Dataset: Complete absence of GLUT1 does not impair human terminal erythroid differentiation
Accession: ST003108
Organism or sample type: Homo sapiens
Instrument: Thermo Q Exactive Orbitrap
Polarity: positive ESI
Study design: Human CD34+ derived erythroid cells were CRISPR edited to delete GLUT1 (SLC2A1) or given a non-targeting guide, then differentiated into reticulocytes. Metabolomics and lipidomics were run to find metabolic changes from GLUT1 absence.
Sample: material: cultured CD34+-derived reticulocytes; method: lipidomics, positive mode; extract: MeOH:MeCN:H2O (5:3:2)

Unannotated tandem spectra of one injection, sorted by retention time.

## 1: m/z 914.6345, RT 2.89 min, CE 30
strong (>30%): 184.0732
medium (5-30%): 86.0969
weak (<5%): 261.0354 237.7418 125.0007 92.1024

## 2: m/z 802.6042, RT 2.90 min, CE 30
strong (>30%): 184.0732
medium (5-30%): 331.9274 164.1841 92.1042 86.0970

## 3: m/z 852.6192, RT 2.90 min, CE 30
strong (>30%): 184.0735 92.1019
medium (5-30%): 589.6473 368.9623 314.9938 86.0971

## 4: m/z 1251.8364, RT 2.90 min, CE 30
strong (>30%): 92.1069 92.1006
medium (5-30%): 1162.7605 822.6713 566.9086 497.6517 328.0939 252.1507 229.0991 96.8784

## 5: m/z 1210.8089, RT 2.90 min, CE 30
strong (>30%): 259.1692
medium (5-30%): 219.1732 203.1077 92.1049
weak (<5%): 452.7773 415.1748 401.9992 259.1969 163.1120 117.1029

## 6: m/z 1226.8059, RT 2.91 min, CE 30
strong (>30%): 293.1736 237.1119 209.1167 92.1029
medium (5-30%): 1126.7983 732.7488 219.1742 156.8946 108.1422 90.0360

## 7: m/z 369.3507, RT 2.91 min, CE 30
strong (>30%): 369.3486 321.8096 319.7325 171.0268 161.1328 137.9089

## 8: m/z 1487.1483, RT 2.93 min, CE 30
strong (>30%): 184.0725
medium (5-30%): 398.0916 301.3717 184.0586

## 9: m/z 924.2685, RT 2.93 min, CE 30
strong (>30%): 452.0560 369.0430 314.1076 303.2459 94.0574 92.1043
medium (5-30%): 491.4585 402.2513 123.8604

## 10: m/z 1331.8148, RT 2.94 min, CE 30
strong (>30%): 819.9957 299.7789 264.2687 98.8567 92.1073 92.1017
medium (5-30%): 674.7358 463.3373 144.8127 97.9449

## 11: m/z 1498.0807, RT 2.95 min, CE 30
strong (>30%): 184.0731
medium (5-30%): 124.9999
weak (<5%): 1412.9904 1186.3792 758.5657 561.1747 484.1508 372.8507

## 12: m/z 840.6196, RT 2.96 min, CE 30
strong (>30%): 184.0732
medium (5-30%): 86.0970
weak (<5%): 92.1027

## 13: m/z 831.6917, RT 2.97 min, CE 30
strong (>30%): 184.0730
medium (5-30%): 648.5029 185.0762 92.1015 86.0969
weak (<5%): 785.1017 146.9814 135.1792 121.9435

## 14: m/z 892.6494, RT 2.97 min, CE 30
strong (>30%): 184.0732
medium (5-30%): 86.0970
weak (<5%): 836.8061 531.9252 329.3306 324.2884 313.7524 304.1496

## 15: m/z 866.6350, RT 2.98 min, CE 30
strong (>30%): 184.0731
medium (5-30%): 86.0969

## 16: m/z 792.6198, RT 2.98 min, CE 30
strong (>30%): 184.0731
medium (5-30%): 86.0970
weak (<5%): 651.5328 124.9998

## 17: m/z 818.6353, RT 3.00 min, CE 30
strong (>30%): 184.0731
weak (<5%): 760.5865 86.0970

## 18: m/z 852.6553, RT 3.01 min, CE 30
strong (>30%): 184.0732
medium (5-30%): 86.0970
weak (<5%): 124.9998 92.1009

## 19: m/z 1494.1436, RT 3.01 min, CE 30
strong (>30%): 184.0733
medium (5-30%): 1164.0813 124.9995
weak (<5%): 960.6017 611.8653 540.2793 304.3639 281.7923

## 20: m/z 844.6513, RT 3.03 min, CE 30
strong (>30%): 184.0732
medium (5-30%): 86.0970
weak (<5%): 786.5939 124.9998 92.1037

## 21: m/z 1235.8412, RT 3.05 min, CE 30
strong (>30%): 562.1589 411.2303 92.1018
medium (5-30%): 366.3671 124.9685

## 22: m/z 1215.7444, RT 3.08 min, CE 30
strong (>30%): 1215.7435 896.6404 631.0701 531.5617 406.4907 391.9254 264.8211 195.0991 98.0708 92.1011

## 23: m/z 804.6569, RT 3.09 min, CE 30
strong (>30%): 184.0732
weak (<5%): 746.6014 92.1042 86.0971

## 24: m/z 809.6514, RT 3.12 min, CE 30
strong (>30%): 184.0732
medium (5-30%): 86.0971
weak (<5%): 92.1047

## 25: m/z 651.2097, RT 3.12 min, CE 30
strong (>30%): 59.0612
medium (5-30%): 649.1099 127.8639 126.0031 71.1033 66.9217

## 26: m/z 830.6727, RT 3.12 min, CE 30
strong (>30%): 184.0732
medium (5-30%): 86.0970
weak (<5%): 609.8196 488.5876 487.6852 439.3184 414.9798 342.3276 157.1055 125.0002

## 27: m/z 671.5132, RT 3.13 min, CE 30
strong (>30%): 59.0612
medium (5-30%): 385.2006 92.1023
weak (<5%): 481.0347 346.2854 83.9917

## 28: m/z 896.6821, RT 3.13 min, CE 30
strong (>30%): 184.0731
medium (5-30%): 92.1049 86.0969
weak (<5%): 364.8629 306.1999 122.9649 88.1131

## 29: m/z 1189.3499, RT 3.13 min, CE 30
strong (>30%): 1040.4744 824.8085 414.4526 252.7552 247.8916 203.1108 174.1310 92.1042 84.0802

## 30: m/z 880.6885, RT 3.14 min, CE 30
strong (>30%): 184.0733
medium (5-30%): 632.2745 631.5612 597.9224 510.8507 407.8357 404.2713 291.1174 251.0763 92.1034
